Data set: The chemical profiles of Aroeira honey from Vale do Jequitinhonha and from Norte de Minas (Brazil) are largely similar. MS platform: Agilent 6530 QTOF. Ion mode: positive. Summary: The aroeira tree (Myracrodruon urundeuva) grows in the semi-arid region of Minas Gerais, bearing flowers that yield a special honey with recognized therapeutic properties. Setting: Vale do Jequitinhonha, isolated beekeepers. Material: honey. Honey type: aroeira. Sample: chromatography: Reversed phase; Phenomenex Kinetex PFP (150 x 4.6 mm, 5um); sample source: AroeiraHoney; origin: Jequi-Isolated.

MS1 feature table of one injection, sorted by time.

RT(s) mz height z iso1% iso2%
550 315.157 1.8e3 - - -
550 175.086 9.0e2 - - -
550 379.150 1.4e3 - - -
550 393.300 1.2e3 - - -
550 323.030 9.7e2 - - -
551 445.265 2.5e3 - - -
551 383.299 2.2e3 - - -
551 244.942 2.1e3 - - -
551 387.170 1.9e3 - - -
551 233.134 1.5e3 - - -
551 303.142 1.4e3 - - -
551 111.011 1.0e3 - - -
551 194.156 1.0e3 - - -
551 124.039 1.0e3 - - -
551 194.119 9.8e2 - - -
551 127.042 9.6e2 - - -
551 105.045 8.6e2 - - -
551 111.083 1.7e3 - - -
551 136.118 1.5e3 - - -
551 541.226 1.1e3 - - -
551 172.103 1.1e3 - - -
551 237.080 1.1e3 - - -
551 225.057 1.0e3 - - -
551 313.124 9.2e2 - - -
551 277.097 8.3e2 - - -
552 255.091 2.5e3 - - -
552 271.064 2.5e3 - - -
552 325.075 2.4e3 - - -
552 127.007 2.2e3 - - -
552 109.102 2.2e3 - - -
552 513.213 2.1e3 - - -
552 190.112 2.0e3 - - -
552 467.189 1.9e3 - - -
552 249.094 1.8e3 - - -
552 259.119 1.8e3 - - -
552 105.071 1.7e3 - - -
552 321.034 1.7e3 - - -
552 239.114 1.6e3 - - -
552 265.072 1.5e3 - - -
552 371.186 1.5e3 - - -
552 253.052 1.4e3 - - -
552 261.037 1.3e3 - - -
552 281.046 1.1e3 - - -
552 265.022 1.1e3 - - -
552 152.981 1.1e3 - - -
552 223.063 1.1e3 - - -
552 231.082 9.1e2 - - -
552 146.097 8.9e2 - - -
552 267.060 8.4e2 - - -
552 283.111 1.8e3 - - -
552 143.002 1.7e3 - - -
552 393.297 1.5e3 - - -
552 314.128 9.6e2 - - -
552 128.144 8.5e2 - - -
553 243.024 1.2e3 - - -
553 162.112 8.5e2 - - -
553 303.107 1.1e3 - - -
553 139.076 1.0e3 - - -
553 194.121 9.3e2 - - -
553 308.132 8.7e2 - - -
554 333.146 1.2e3 - - -
554 257.099 1.5e3 - - -
554 164.036 9.7e2 - - -
554 123.117 9.0e2 - - -
554 473.827 8.9e2 - - -
554 123.080 8.3e2 - - -
555 126.950 1.0e3 - - -
555 258.114 2.3e3 - - -
555 351.093 1.1e3 - - -
555 163.046 1.0e3 - - -
555 167.106 9.2e2 - - -
555 141.001 9.0e2 - - -
555 204.981 8.9e2 - - -
555 104.108 8.4e2 - - -
556 319.174 3.0e3 - - -
556 347.085 1.8e3 - - -
556 144.102 9.6e2 - - -
556 121.097 9.5e2 - - -
556 122.967 8.6e2 - - -
556 136.114 8.5e2 - - -
556 442.804 8.4e2 - - -
556 303.142 1.5e3 - - -
556 100.931 1.2e3 - - -
556 130.030 9.4e2 - - -
556 414.269 8.8e2 - - -
557 289.163 2.5e3 - - -
557 139.112 9.5e2 - - -
557 317.122 8.4e2 - - -
557 271.088 1.7e3 - - -
557 382.150 1.7e3 - - -
557 234.149 1.4e3 - - -
557 469.135 1.2e3 - - -
557 245.078 1.1e3 - - -
557 193.142 9.6e2 - - -
558 215.082 2.6e3 - - -
558 169.077 1.3e3 - - -
558 194.119 8.8e2 - - -
558 127.039 8.3e2 - - -
558 175.087 8.6e2 - - -
558 178.088 8.3e2 - - -
559 193.930 1.1e3 - - -
559 335.134 8.4e2 - - -
559 128.951 2.1e3 - - -
559 347.121 1.9e3 - - -
559 217.105 1.4e3 - - -
559 309.126 1.0e3 - - -
559 313.178 1.0e3 - - -
559 144.105 8.3e2 - - -
560 367.066 1.1e3 - - -
560 284.112 9.2e2 - - -
560 216.127 1.2e3 - - -
561 245.097 1.0e3 - - -
561 120.908 9.3e2 - - -
561 286.202 2.9e3 - - -
561 244.047 9.9e2 - - -
561 136.075 9.1e2 - - -
562 218.998 2.9e3 - - -
562 441.803 1.4e3 - - -
562 399.127 1.4e3 - - -
562 347.127 1.2e3 - - -
562 365.106 1.2e3 - - -
562 257.133 9.0e2 - - -
562 158.097 8.9e2 - - -
562 194.975 2.6e3 - - -
562 425.158 2.1e3 - - -
562 204.012 1.2e3 - - -
562 153.029 1.1e3 - - -
562 120.046 1.1e3 - - -
562 207.138 1.0e3 - - -
562 316.974 9.2e2 - - -
563 265.004 2.7e3 - - -
563 107.050 2.0e3 - - -
563 249.026 1.9e3 - - -
563 251.018 1.6e3 - - -
563 161.063 1.3e3 - - -
563 229.101 1.2e3 - - -
563 123.045 1.0e3 - - -
563 132.102 1.0e3 - - -
563 163.978 8.9e2 - - -
563 147.984 8.6e2 - - -
563 382.146 1.2e3 - - -
563 243.940 9.9e2 - - -
563 300.996 9.9e2 - - -
564 371.229 2.5e3 - - -
564 191.003 2.1e3 - - -
564 388.255 1.8e3 - - -
564 141.038 1.6e3 - - -
564 373.185 1.5e3 - - -
564 150.112 1.3e3 - - -
564 351.099 1.3e3 - - -
564 179.073 1.0e3 - - -
564 261.129 1.6e3 - - -
564 186.147 1.1e3 - - -
565 137.965 1.5e3 - - -
565 138.965 1.2e3 - - -
565 201.124 1.1e3 - - -
565 109.077 1.0e3 - - -
565 167.033 8.4e2 - - -
565 273.124 2.6e3 - - -
565 149.062 1.6e3 - - -
565 139.077 1.4e3 - - -
565 128.954 1.3e3 - - -
565 309.128 9.4e2 - - -
565 311.141 8.3e2 - - -
566 347.122 1.7e3 - - -
566 347.084 1.6e3 - - -
566 279.158 1.3e3 - - -
566 284.111 1.0e3 - - -
566 223.063 1.0e3 - - -
567 141.959 1.5e3 - - -
567 399.131 1.3e3 - - -
567 279.163 1.1e3 - - -
567 259.111 1.1e3 - - -
567 109.074 9.8e2 - - -
567 242.119 9.0e2 - - -
567 270.207 8.3e2 - - -
567 128.952 2.2e3 - - -
567 176.072 1.5e3 - - -
567 485.164 9.0e2 - - -
568 116.931 1.4e3 - - -
568 152.905 1.4e3 - - -
568 265.024 9.3e2 - - -
568 108.912 8.3e2 - - -
568 287.140 1.8e3 - - -
568 105.035 1.1e3 - - -
568 130.067 1.0e3 - - -
568 153.138 9.7e2 - - -
568 127.038 8.9e2 - - -
569 407.190 2.3e3 - - -
569 185.107 2.0e3 - - -
569 148.040 1.4e3 - - -
569 162.112 1.1e3 - - -
569 122.969 1.1e3 - - -
569 154.978 8.4e2 - - -
570 111.045 1.3e3 - - -
570 305.156 1.3e3 - - -
570 257.132 1.1e3 - - -
570 337.087 1.1e3 - - -
570 245.136 1.3e3 - - -
570 446.798 9.5e2 - - -
